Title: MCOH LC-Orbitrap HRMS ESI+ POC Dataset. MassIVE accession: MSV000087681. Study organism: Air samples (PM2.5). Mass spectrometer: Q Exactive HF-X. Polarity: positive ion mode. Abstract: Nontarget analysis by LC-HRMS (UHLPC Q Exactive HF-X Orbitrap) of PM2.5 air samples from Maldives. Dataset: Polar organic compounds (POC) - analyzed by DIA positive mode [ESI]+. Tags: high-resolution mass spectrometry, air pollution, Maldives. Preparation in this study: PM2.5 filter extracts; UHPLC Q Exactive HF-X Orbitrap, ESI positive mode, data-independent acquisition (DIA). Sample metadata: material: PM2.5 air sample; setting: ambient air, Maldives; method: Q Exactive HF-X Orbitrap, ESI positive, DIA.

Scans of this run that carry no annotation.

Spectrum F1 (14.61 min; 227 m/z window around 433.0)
**dominant (>50%)** 89.0658 133.0860
**major (15-50%)** 55.0546 57.0702 71.0856 85.1080 100.1156 177.1123
**minor (4-15%)** 67.0544 69.0700 73.0469 73.0649 79.0591 81.0773 83.0931 90.0683 91.0595 95.0899 98.9876 99.1203 111.0441 134.0893 141.1639 182.1541 185.1901 195.1229 210.1490 221.1385 229.2163 239.1491 273.2424 283.1751 357.2613 379.3054 401.2875 423.3318

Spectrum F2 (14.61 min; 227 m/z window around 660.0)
**dominant (>50%)** 89.0658 100.1155
**major (15-50%)** 55.0546 57.0702 71.0856 83.0931 133.0860 177.1123 182.1541 209.1650 210.1490
**minor (4-15%)** 59.0494 69.0700 73.0649 81.0773 85.1080 87.0501 91.0595 100.0792 101.1178 111.0442 117.0911 128.0707 139.0867 140.0706 183.1574 221.1386 226.1914 229.2164 273.2426 549.4881 555.4105 572.4371 599.4376 616.4634 660.4894

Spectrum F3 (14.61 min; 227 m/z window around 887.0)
**dominant (>50%)** 89.0659 792.5690
**major (15-50%)** 71.0857 85.1081 87.0502 91.0596 101.0622 115.0756 117.0912 123.0919 128.9537 133.0862 149.0603 149.0712 164.9209 371.1633 793.5729 836.5956 880.6221
**minor (4-15%)** 73.0286 73.0649 81.0774 83.0932 86.1034 93.0743 95.0900 97.0683 103.0779 109.1014 227.2009 372.1667 437.2621 796.5430 837.5995 840.5687 881.6266

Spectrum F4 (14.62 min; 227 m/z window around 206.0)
**dominant (>50%)** 100.1156
**major (15-50%)** 55.0546 57.0702 89.0659 91.0595 95.0536 107.0505
**minor (4-15%)** 53.0390 65.0388 67.0544 69.0700 71.0857 77.0410 78.9992 79.0591 81.0773 83.0931 85.1080 93.0742 95.0899 98.9877 101.1179 105.0460 105.0712 107.0869 109.1013 115.0543 119.0494 123.1170 128.0622 133.0861 149.0235 149.0599 151.0967 165.0701 181.0861

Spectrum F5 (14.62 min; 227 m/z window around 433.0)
**dominant (>50%)** 89.0659 133.0861
**major (15-50%)** 55.0546 57.0702 71.0857 85.1080 100.1156 177.1124
**minor (4-15%)** 67.0545 69.0700 73.0469 73.0649 79.0591 81.0773 83.0931 90.0683 91.0595 95.0900 98.9877 99.1203 117.0912 134.0893 141.1639 182.1542 185.1902 195.1230 210.1492 221.1387 229.2165 239.1492 273.2426 283.1754 357.2613 379.3060 401.2878 423.3322

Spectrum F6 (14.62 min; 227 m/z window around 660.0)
**dominant (>50%)** 89.0658 100.1156 182.1542
**major (15-50%)** 55.0546 57.0702 59.0495 71.0856 83.0931 133.0860 177.1123 209.1650 210.1491 229.2165 555.4106 572.4373 616.4637 660.4897
**minor (4-15%)** 73.0649 85.1080 87.0501 91.0595 101.1179 111.0442 117.0911 128.0707 139.0867 183.1576 221.1386 265.1649 273.2427 549.4883 556.4146 573.4407 599.4378 617.4672 643.4633

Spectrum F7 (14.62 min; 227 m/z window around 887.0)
**dominant (>50%)** 89.0659 792.5690
**major (15-50%)** 71.0857 85.1081 87.0502 101.0622 117.0912 123.0919 128.9537 133.0861 149.0602 149.0711 164.9209 371.1633 793.5726 836.5954 837.5990 880.6219
**minor (4-15%)** 73.0285 73.0649 81.0774 83.0932 86.1034 91.0596 95.0900 97.0683 103.0779 105.0349 109.1014 115.0756 415.2800 437.2620 794.5769 796.5426 797.5365 881.6260

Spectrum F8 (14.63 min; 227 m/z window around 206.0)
**dominant (>50%)** 100.1156
**major (15-50%)** 55.0546 57.0702 89.0659 91.0595 95.0536 107.0505
**minor (4-15%)** 53.0390 59.0495 65.0388 67.0545 69.0701 71.0857 77.0410 78.9992 79.0591 81.0774 83.0932 85.1081 93.0742 95.0900 98.9877 101.1179 105.0461 105.0712 107.0869 109.1014 115.0544 128.0622 133.0861 141.0702 149.0236 149.0599 151.0968 165.0702 181.0862

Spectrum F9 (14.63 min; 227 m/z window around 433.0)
**dominant (>50%)** 89.0659 133.0861
**major (15-50%)** 55.0546 57.0702 71.0857 85.1080 100.1156 177.1124 229.2165
**minor (4-15%)** 67.0545 69.0701 73.0469 73.0649 81.0774 83.0932 91.0595 95.0900 98.9877 99.1203 111.0442 117.0912 134.0894 141.1640 182.1543 185.1903 195.1230 210.1492 221.1386 239.1492 273.2425 283.1753 327.2018 357.2613 379.3056 401.2877 423.3318

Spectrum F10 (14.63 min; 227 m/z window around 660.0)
**dominant (>50%)** 89.0659 100.1156 182.1542
**major (15-50%)** 55.0546 57.0702 59.0495 71.0857 83.0931 85.1080 133.0861 177.1124 209.1651 210.1491 229.2165 555.4109 572.4372 616.4637 660.4897
**minor (4-15%)** 69.0700 73.0649 81.0773 87.0501 91.0595 100.0792 111.0442 117.0912 128.0707 139.0868 185.1903 221.1387 273.2426 549.4879 556.4139 599.4376 617.4669 643.4634

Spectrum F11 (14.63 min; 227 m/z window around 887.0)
**dominant (>50%)** 89.0659 792.5692
**major (15-50%)** 71.0857 85.1081 87.0502 101.0622 117.0912 123.0919 128.9537 133.0862 149.0602 149.0711 164.9209 371.1634 793.5728 836.5955 880.6221
**minor (4-15%)** 73.0286 73.0649 80.9554 81.0774 83.0932 86.1034 91.0596 95.0900 97.0683 103.0779 105.0350 109.1014 115.0756 415.2801 437.2621 794.5764 796.5429 837.5994 881.6259

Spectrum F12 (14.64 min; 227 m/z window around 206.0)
**dominant (>50%)** 100.1156
**major (15-50%)** 55.0546 57.0702 89.0659 91.0595 105.0712 107.0505
**minor (4-15%)** 51.0234 53.0390 59.0495 65.0388 67.0544 69.0700 71.0857 77.0410 78.9992 79.0591 81.0773 83.0931 85.1080 93.0742 95.0536 95.0900 97.1047 98.9877 101.1179 105.0461 109.1014 115.0544 119.0857 121.1013 128.0622 149.0236 149.0599 165.0703 181.0861
